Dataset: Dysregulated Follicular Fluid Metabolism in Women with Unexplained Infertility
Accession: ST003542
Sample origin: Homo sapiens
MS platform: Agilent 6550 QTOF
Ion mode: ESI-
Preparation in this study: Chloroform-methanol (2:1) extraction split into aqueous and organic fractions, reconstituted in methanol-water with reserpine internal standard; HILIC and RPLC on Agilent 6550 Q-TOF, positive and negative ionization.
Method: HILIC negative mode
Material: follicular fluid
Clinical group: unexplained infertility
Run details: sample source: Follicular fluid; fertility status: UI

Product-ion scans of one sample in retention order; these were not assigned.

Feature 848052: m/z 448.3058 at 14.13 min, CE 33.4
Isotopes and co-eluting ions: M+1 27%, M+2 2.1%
124.1061 : 4.7 / 191.0918 : 2.3 / 199.0850 : 3.1 / 214.9895 : 2.3 / 219.1502 : 2.2 / 220.0427 : 2.6 / 240.9910 : 4.5 / 256.9410 : 2.7 / 258.9825 : 3.8 / 264.9750 : 4.2 / 276.9442 : 3.6 / 284.9857 : 5.0 / 296.9730 : 3.8 / 299.7587 : 3.4 / 299.9922 : 2.9 / 300.9860 : 8.1 / 307.3240 : 3.1 / 314.9954 : 2.6 / 331.2451 : 3.7 / 333.1657 : 2.3 / 340.0074 : 2.5 / 386.3058 : 17.7 / 387.3030 : 9.4 / 404.2424 : 3.4 / 404.3008 : 2.7 / 407.3250 : 2.1 / 431.3528 : 6.5 / 448.3067 : 100.0

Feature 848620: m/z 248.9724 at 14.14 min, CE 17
106.0303 : 3.1 / 113.0221 : 4.2 / 116.9281 : 2.2 / 128.9955 : 7.6 / 133.0313 : 4.5 / 141.8643 : 1.9 / 149.0587 : 3.3 / 150.0327 : 1.6 / 154.9912 : 3.7 / 164.9962 : 5.6 / 168.0109 : 3.2 / 178.9897 : 3.4 / 183.9857 : 4.7 / 184.9657 : 4.1 / 188.9688 : 6.1 / 188.9879 : 4.9 / 189.0165 : 4.7 / 190.9936 : 2.0 / 201.9894 : 6.4 / 202.9837 : 3.9 / 204.9795 : 3.0 / 207.0945 : 1.5 / 208.0942 : 2.0 / 210.9798 : 4.8 / 212.9676 : 6.6 / 228.9848 : 1.9 / 230.9710 : 4.5 / 248.9729 : 100.0

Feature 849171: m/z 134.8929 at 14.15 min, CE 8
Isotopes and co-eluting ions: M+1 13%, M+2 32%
100.9204 : 9.1 / 108.0154 : 3.0 / 118.0218 : 4.8 / 118.8941 : 4.9 / 134.8951 : 100.0

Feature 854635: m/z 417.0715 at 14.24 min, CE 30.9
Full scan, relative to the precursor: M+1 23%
107.0218 : 6.1 / 107.0401 : 11.1 / 108.0191 : 8.0 / 129.0378 : 3.4 / 146.0219 : 4.8 / 209.0147 : 5.4 / 209.0568 : 4.8 / 228.9884 : 5.1 / 233.9446 : 3.3 / 234.9941 : 3.9 / 245.0374 : 3.3 / 260.9812 : 3.6 / 266.9871 : 3.6 / 288.9492 : 4.9 / 300.0916 : 3.4 / 301.0692 : 4.2 / 301.9872 : 4.3 / 302.0880 : 3.9 / 318.9381 : 3.4 / 320.9435 : 4.5 / 328.0792 : 3.0 / 329.0899 : 100.0 / 330.0334 : 3.4 / 330.0539 : 12.1 / 330.0940 : 22.5 / 331.0920 : 9.5 / 357.3603 : 5.1 / 358.9150 : 3.6

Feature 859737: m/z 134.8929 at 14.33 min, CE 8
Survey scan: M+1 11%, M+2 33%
100.9244 : 11.5 / 134.8913 : 100.0

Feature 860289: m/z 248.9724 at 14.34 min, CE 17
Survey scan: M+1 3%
104.9969 : 5.3 / 115.0156 : 4.1 / 116.9956 : 5.3 / 124.0091 : 4.7 / 126.0147 : 7.1 / 128.9944 : 4.9 / 133.0072 : 5.8 / 133.0237 : 5.5 / 149.0875 : 4.0 / 150.0114 : 5.6 / 162.9806 : 4.1 / 163.0076 : 4.3 / 163.1155 : 4.8 / 167.0098 : 7.6 / 175.9987 : 8.1 / 176.0874 : 5.0 / 177.9953 : 4.5 / 182.9667 : 6.1 / 183.0042 : 4.3 / 198.8936 : 6.4 / 205.1289 : 6.5 / 209.1617 : 4.9 / 216.9134 : 4.4 / 228.8954 : 7.4 / 230.9150 : 5.6 / 230.9809 : 5.3 / 234.9139 : 8.6 / 248.9719 : 100.0

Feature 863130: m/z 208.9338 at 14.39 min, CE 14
101.0248 : 23.7 / 116.9885 : 16.7 / 120.9417 : 8.5 / 122.0625 : 8.6 / 133.0084 : 17.8 / 134.0174 : 16.4 / 136.9353 : 67.9 / 138.9417 : 5.2 / 139.9074 : 5.6 / 149.0465 : 18.8 / 152.0311 : 7.4 / 154.9467 : 100.0 / 155.9356 : 13.6 / 156.9296 : 8.5 / 156.9434 : 14.2 / 161.0012 : 11.5 / 164.9692 : 7.0 / 165.0186 : 6.8 / 165.0855 : 12.2 / 170.9893 : 6.5 / 172.8857 : 11.7 / 172.9573 : 23.3 / 174.9527 : 27.8 / 182.9759 : 6.0 / 184.0467 : 6.5 / 188.9922 : 7.7 / 192.9422 : 20.2 / 192.9622 : 6.5

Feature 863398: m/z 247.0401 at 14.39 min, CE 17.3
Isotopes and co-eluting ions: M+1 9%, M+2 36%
114.8698 : 27.9 / 116.9965 : 56.4 / 125.0160 : 23.4 / 126.0562 : 26.0 / 129.0180 : 36.4 / 132.0374 : 45.0 / 133.0397 : 77.2 / 134.0367 : 78.2 / 149.0236 : 26.0 / 162.0089 : 22.0 / 164.9827 : 65.5 / 167.0693 : 23.7 / 178.9756 : 40.4 / 180.9929 : 75.7 / 188.9824 : 29.2 / 196.9048 : 39.1 / 198.8783 : 35.6 / 198.8984 : 26.8 / 198.9593 : 37.8 / 203.9990 : 25.9 / 206.9383 : 24.0 / 209.0058 : 31.0 / 214.8745 : 36.5 / 228.8952 : 22.1 / 228.9323 : 100.0 / 228.9857 : 26.2 / 229.9976 : 40.4 / 230.9916 : 43.7

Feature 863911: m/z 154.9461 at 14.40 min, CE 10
136.9370 : 100.0 / 137.9197 : 4.9 / 137.9369 : 9.0 / 138.8866 : 3.3 / 138.9085 : 6.3 / 138.9320 : 44.3 / 139.0910 : 1.4 / 154.9468 : 8.6

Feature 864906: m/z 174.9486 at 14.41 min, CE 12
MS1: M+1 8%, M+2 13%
102.0246 : 4.0 / 119.0099 : 9.4 / 120.0173 : 6.6 / 127.0048 : 6.0 / 128.9509 : 14.2 / 131.0558 : 13.8 / 132.0153 : 7.4 / 132.0336 : 25.2 / 132.9953 : 12.0 / 133.0114 : 8.0 / 134.0582 : 68.3 / 136.9030 : 15.5 / 136.9335 : 100.0 / 137.9311 : 20.0 / 138.9307 : 59.5 / 139.9200 : 4.7 / 139.9418 : 14.4 / 141.8604 : 7.4 / 147.0283 : 8.1 / 154.9464 : 70.9 / 154.9942 : 7.0 / 155.9197 : 9.9 / 156.9113 : 15.7 / 156.9454 : 75.0 / 157.9306 : 8.5 / 159.0317 : 13.6 / 159.8926 : 4.7 / 174.9494 : 13.1

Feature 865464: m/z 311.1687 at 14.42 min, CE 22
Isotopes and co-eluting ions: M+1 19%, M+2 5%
159.9322 : 11.9 / 182.9931 : 39.2 / 183.0140 : 53.0 / 183.9821 : 14.5 / 184.0215 : 14.2 / 206.9785 : 15.6 / 210.9512 : 11.6 / 214.9140 : 20.4 / 228.9670 : 11.6 / 240.9086 : 27.6 / 249.2030 : 15.3 / 257.9250 : 16.5 / 258.8757 : 21.8 / 258.9024 : 39.4 / 258.9200 : 50.3 / 260.8815 : 12.6 / 260.9164 : 40.8 / 268.2311 : 15.9 / 272.9807 : 17.9 / 274.8355 : 24.2 / 274.8631 : 48.1 / 274.8833 : 72.1 / 276.8451 : 14.9 / 276.8770 : 19.1 / 292.9871 : 13.3 / 294.8839 : 13.9 / 296.8605 : 14.2 / 311.1703 : 100.0

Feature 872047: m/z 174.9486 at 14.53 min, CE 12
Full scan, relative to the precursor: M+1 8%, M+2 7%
101.0095 : 17.0 / 119.0119 : 10.3 / 132.0453 : 8.5 / 132.9673 : 15.5 / 133.0034 : 23.5 / 134.0371 : 8.1 / 134.0615 : 26.9 / 134.9743 : 17.7 / 136.9217 : 33.0 / 136.9373 : 92.8 / 137.9367 : 28.3 / 138.9182 : 28.6 / 138.9336 : 100.0 / 139.9300 : 11.8 / 140.9161 : 23.2 / 140.9314 : 17.8 / 143.0231 : 8.1 / 147.9912 : 11.7 / 148.0137 : 6.7 / 149.0196 : 21.5 / 154.9300 : 35.3 / 154.9466 : 68.9 / 156.9416 : 85.2 / 157.9000 : 8.7 / 158.9356 : 15.5 / 158.9952 : 9.0 / 159.8927 : 25.0 / 174.9515 : 57.7

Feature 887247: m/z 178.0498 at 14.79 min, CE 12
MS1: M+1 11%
115.0081 : 40.1 / 134.0374 : 9.4 / 134.0589 : 71.1 / 134.0720 : 21.0 / 135.0429 : 35.4 / 135.0633 : 9.5 / 139.9257 : 41.1 / 140.9215 : 18.5 / 159.8930 : 100.0

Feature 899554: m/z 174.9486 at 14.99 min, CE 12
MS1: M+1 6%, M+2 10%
102.9652 : 11.0 / 132.0373 : 11.8 / 134.0619 : 15.8 / 136.9245 : 73.3 / 136.9366 : 100.0 / 138.9101 : 22.1 / 138.9344 : 49.0 / 139.0253 : 4.5 / 139.1574 : 5.6 / 139.9012 : 18.7 / 140.9218 : 12.8 / 142.8907 : 16.9 / 145.0156 : 2.7 / 154.9464 : 46.4 / 155.1691 : 2.7 / 156.9137 : 11.1 / 156.9312 : 44.3 / 156.9428 : 34.1 / 157.9349 : 13.3 / 158.9386 : 13.3

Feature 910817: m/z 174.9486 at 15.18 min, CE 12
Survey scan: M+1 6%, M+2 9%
100.0055 : 13.1 / 120.9791 : 2.0 / 133.0667 : 15.7 / 136.9366 : 100.0 / 136.9801 : 2.5 / 137.0133 : 6.3 / 137.9356 : 32.2 / 138.9179 : 76.7 / 138.9326 : 68.4 / 140.9218 : 11.9 / 148.0052 : 6.2 / 148.9981 : 26.7 / 154.9429 : 62.6 / 155.9371 : 5.0 / 156.9180 : 32.2 / 156.9438 : 88.6 / 157.8999 : 9.9 / 157.9174 : 15.4 / 157.9436 : 16.8 / 159.8839 : 5.5 / 174.9497 : 24.7

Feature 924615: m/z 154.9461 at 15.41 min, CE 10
111.0803 : 2.1 / 115.0305 : 1.9 / 136.9358 : 100.0 / 137.9175 : 10.3 / 137.9359 : 21.4 / 138.9307 : 40.8 / 139.9029 : 1.9 / 154.9461 : 16.5

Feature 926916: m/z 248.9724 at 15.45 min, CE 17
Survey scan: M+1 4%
116.9769 : 2.6 / 116.9955 : 2.6 / 118.9802 : 3.9 / 121.0501 : 3.4 / 134.9815 : 5.3 / 139.0499 : 2.1 / 142.9905 : 2.6 / 144.9835 : 1.8 / 146.0419 : 2.6 / 156.9357 : 1.2 / 156.9841 : 3.3 / 158.9312 : 4.9 / 199.8719 : 3.1 / 200.8774 : 2.1 / 214.8684 : 4.5 / 214.9129 : 2.1 / 216.8776 : 5.7 / 216.9045 : 2.6 / 218.9043 : 2.0 / 222.9953 : 3.0 / 228.9315 : 2.2 / 230.8962 : 5.0 / 230.9251 : 3.0 / 231.9291 : 1.9 / 232.0128 : 3.4 / 232.8952 : 1.8 / 232.9643 : 1.7 / 248.9715 : 100.0

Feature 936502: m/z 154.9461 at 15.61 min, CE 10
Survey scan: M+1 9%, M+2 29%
109.0237 : 1.1 / 136.9105 : 7.4 / 136.9367 : 100.0 / 137.9335 : 16.6 / 138.9127 : 21.4 / 138.9338 : 37.3 / 154.9473 : 10.9

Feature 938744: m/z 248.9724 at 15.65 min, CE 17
101.0155 : 3.8 / 119.0156 : 1.2 / 135.0068 : 1.1 / 162.0178 : 2.9 / 165.0005 : 2.0 / 191.0600 : 1.4 / 197.9174 : 2.4 / 199.8770 : 1.7 / 199.8965 : 1.7 / 200.9960 : 2.9 / 202.9913 : 2.3 / 211.0003 : 1.6 / 214.8925 : 1.4 / 216.8840 : 5.3 / 216.9093 : 3.1 / 220.9762 : 2.2 / 223.0018 : 2.1 / 228.8861 : 2.1 / 229.9237 : 2.2 / 230.9053 : 2.7 / 230.9273 : 5.8 / 230.9860 : 2.7 / 231.0113 : 1.9 / 231.2932 : 1.1 / 231.9124 : 6.1 / 232.8315 : 2.7 / 234.9082 : 1.4 / 248.9705 : 100.0

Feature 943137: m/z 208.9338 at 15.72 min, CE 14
122.9856 : 12.3 / 128.9839 : 13.4 / 136.9168 : 71.2 / 136.9370 : 65.1 / 136.9564 : 8.4 / 137.9381 : 25.7 / 138.0213 : 6.6 / 138.9145 : 13.7 / 140.9948 : 22.0 / 142.9946 : 20.0 / 146.9545 : 5.9 / 148.9940 : 31.3 / 154.9289 : 34.6 / 154.9469 : 100.0 / 155.9476 : 10.5 / 156.9126 : 4.2 / 156.9395 : 19.7 / 164.9916 : 15.5 / 167.0872 : 8.3 / 171.0075 : 15.5 / 172.9573 : 11.6 / 174.9090 : 5.3 / 174.9552 : 43.6 / 190.9950 : 7.0 / 191.0177 : 19.4 / 192.9477 : 20.4 / 192.9621 : 25.4 / 193.0056 : 8.8

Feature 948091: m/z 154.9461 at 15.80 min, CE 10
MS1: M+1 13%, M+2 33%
122.0009 : 2.0 / 136.9353 : 100.0 / 137.8740 : 2.1 / 137.9028 : 3.5 / 137.9251 : 8.4 / 137.9367 : 16.3 / 138.9288 : 36.3 / 139.9332 : 2.5 / 154.9469 : 14.7

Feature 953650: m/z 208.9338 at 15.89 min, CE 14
104.9937 : 4.5 / 132.0173 : 7.5 / 136.9179 : 11.7 / 136.9361 : 83.0 / 136.9923 : 1.4 / 138.9299 : 5.7 / 149.0225 : 5.8 / 151.8122 : 4.6 / 154.9448 : 100.0 / 155.1930 : 8.7 / 155.9458 : 11.6 / 156.9442 : 50.9 / 174.9457 : 19.2 / 175.0426 : 11.2 / 190.9742 : 12.1 / 190.9942 : 7.2 / 192.9461 : 23.9 / 192.9628 : 28.4 / 196.9141 : 4.1

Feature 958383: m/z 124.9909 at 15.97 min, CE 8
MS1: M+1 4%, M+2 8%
106.9795 : 15.7 / 122.9720 : 5.8 / 124.9870 : 100.0

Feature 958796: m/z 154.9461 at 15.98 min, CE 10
136.9356 : 100.0 / 137.9105 : 3.8 / 137.9361 : 20.1 / 138.9325 : 61.1 / 154.9446 : 6.9

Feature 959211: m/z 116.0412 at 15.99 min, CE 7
100.9206 : 100.0 / 101.2595 : 10.9

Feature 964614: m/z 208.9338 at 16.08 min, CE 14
108.9912 : 17.3 / 112.9813 : 15.4 / 116.9883 : 8.9 / 119.0880 : 28.0 / 119.1372 : 3.0 / 136.9078 : 6.1 / 136.9367 : 99.4 / 141.0038 : 16.9 / 142.9946 : 5.1 / 146.0276 : 6.6 / 154.9315 : 100.0 / 154.9474 : 58.5 / 156.9100 : 7.9 / 156.9431 : 13.2 / 166.0625 : 23.4 / 172.9502 : 11.6 / 174.9535 : 35.7 / 175.0379 : 14.8 / 190.9888 : 19.7 / 192.9632 : 18.0

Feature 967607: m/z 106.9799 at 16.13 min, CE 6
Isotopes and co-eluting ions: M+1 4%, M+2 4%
106.9577 : 29.8 / 106.9794 : 100.0

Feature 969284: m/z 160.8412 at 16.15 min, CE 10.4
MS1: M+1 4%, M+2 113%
105.0092 : 11.5 / 108.0188 : 18.1 / 117.0259 : 6.7 / 118.0106 : 67.1 / 118.0288 : 49.9 / 119.0119 : 21.0 / 122.0078 : 12.7 / 133.0165 : 19.1 / 141.9763 : 17.5 / 142.0003 : 16.6 / 142.9870 : 14.8 / 149.0607 : 14.9 / 160.8411 : 100.0

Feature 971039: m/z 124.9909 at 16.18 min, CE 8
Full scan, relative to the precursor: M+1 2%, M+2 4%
106.9816 : 4.7 / 122.9643 : 1.6 / 124.9886 : 100.0

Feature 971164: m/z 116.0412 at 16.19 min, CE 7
116.0490 : 100.0 / 116.4091 : 1.2
